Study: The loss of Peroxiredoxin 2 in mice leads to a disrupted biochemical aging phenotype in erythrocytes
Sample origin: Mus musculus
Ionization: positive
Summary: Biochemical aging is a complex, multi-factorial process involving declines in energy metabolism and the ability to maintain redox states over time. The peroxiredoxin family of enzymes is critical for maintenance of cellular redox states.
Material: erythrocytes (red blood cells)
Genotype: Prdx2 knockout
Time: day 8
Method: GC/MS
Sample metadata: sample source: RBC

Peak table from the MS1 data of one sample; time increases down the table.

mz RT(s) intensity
327.2 1005 1.6e5
219.2 1005 1.0e5
341.2 1006 2.8e5
66.0 1006 7.6e4
85.1 1006 6.9e4
430.1 1006 8.2e4
266.2 1006 8.8e4
284.2 1006 5.9e4
103.0 1006 5.9e4
280.1 1006 9.6e4
206.1 1007 2.4e5
265.1 1007 1.3e5
251.1 1007 9.7e4
72.4 1007 1.7e5
339.2 1007 6.6e4
203.0 1007 6.0e4
355.0 1007 1.3e5
431.2 1007 6.7e4
190.2 1007 7.2e4
179.1 1007 6.9e4
295.0 1007 6.8e4
415.1 1008 1.0e5
253.1 1008 6.6e4
134.4 1008 6.3e4
146.2 1008 8.8e4
340.0 1009 7.6e4
59.1 1009 1.0e5
356.3 1009 7.2e4
178.2 1009 6.0e4
197.2 1009 7.9e4
163.2 1009 6.4e4
249.1 1009 1.2e5
268.2 1009 7.1e4
222.1 1009 6.7e4
118.3 1009 6.3e4
251.1 1010 8.5e4
71.9 1010 7.7e4
326.2 1010 9.9e4
265.5 1010 7.0e4
401.1 1010 6.6e4
